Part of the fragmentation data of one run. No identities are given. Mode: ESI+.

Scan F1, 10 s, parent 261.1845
strong (>30%): 149.0235 205.1251
medium (5-30%): 95.0503 95.0863 116.0539 121.0660 150.0281 163.1139

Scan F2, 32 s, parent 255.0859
strong (>30%): 99.0444 255.0879
medium (5-30%): 87.0454 90.9491 95.0505 97.0663 98.0615 123.9647 124.0773 131.9955 141.9815 153.0543 168.9583 169.0497 173.0120 191.0255 193.0986 195.1145 196.0996 231.8952 237.0744 239.1070

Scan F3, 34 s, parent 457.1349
strong (>30%): 457.1311
medium (5-30%): 140.0682 241.1079
weak (<5%): 84.0820 95.0510 109.0662 120.0821 141.0735 166.0879 191.0251 198.0198 219.0193 237.0308 239.0921 247.9310 258.0095 304.0126 325.0918 351.7030 414.2554 418.0369

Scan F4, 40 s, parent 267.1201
strong (>30%): 85.0290 95.0506 95.0870 99.0455 109.0664 123.0822 136.0616 167.0701 177.0572 209.0782 245.0102
medium (5-30%): 81.0712 83.0500 97.0298 111.0814 123.9657 151.0769 153.0565 207.0681 209.1207 249.1512 251.0939

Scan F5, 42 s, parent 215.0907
strong (>30%): 81.0705 83.0497 95.0496 97.0652 99.0444 107.0858 109.0650 111.0807 113.0601 121.9663 123.0805 125.0960 127.0754 137.0598 139.0753 151.0753 153.0929 155.0704 181.0858 215.0891
medium (5-30%): 155.1086 179.0702

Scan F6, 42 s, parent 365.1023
strong (>30%): 167.0725
medium (5-30%): 168.0734
weak (<5%): 85.0296 207.0341 281.1508

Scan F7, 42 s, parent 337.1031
strong (>30%): 206.0921
medium (5-30%): 123.0454 167.0722
weak (<5%): 85.0295 95.0868 97.0298 99.0452 127.0405 164.0839 207.0974 239.0402 261.0654 275.0235

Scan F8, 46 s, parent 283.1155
strong (>30%): 239.1485 283.1197
medium (5-30%): 89.0611 95.0506 99.0454 121.0286 133.0859 152.0585 167.0721
weak (<5%): 81.0712 83.0500 87.0454 109.0664 123.0819 163.0756 177.1149 225.0768 225.1127 242.9974 265.1097 265.1447 267.1234

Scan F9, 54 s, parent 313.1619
strong (>30%): 149.0596
medium (5-30%): 105.0350 183.0994 217.0782 267.0513
weak (<5%): 107.0862 109.0664 125.0973 143.1084 151.0408 199.0665

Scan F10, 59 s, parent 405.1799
strong (>30%): 199.0639 217.0744 245.0693
medium (5-30%): 218.0776 227.0588 235.0888 246.0726 263.0798 303.0859 341.1627 359.1732
weak (<5%): 123.0443 139.0390 151.0388 167.0704 200.0672 227.0911 323.1523

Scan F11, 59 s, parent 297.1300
strong (>30%): 183.0992 297.1300
medium (5-30%): 114.0917 184.1028 198.0338 216.0435 217.0777 280.0800
weak (<5%): 90.9490 99.0456 107.0506 107.0870 109.0662 125.0977 143.1084 146.0040 165.9942 175.9787 200.0156 241.1081 279.1240 281.1405

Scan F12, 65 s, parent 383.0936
strong (>30%): 383.0923
medium (5-30%): 140.0681 185.0418 221.0419
weak (<5%): 85.0295 103.0398 104.1079 114.0922 127.0405 181.0510 181.0860 184.0756 186.0479 220.0734 221.0813 222.0449 225.1098

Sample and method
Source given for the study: drinking fountain
Mass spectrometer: Q Exactive
Preparation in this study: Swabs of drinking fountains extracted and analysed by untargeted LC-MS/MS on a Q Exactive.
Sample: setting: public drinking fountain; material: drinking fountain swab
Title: Wide MS Course Human Habitat Group 5
Tags: Metabolomics, Meta-metabolimcs
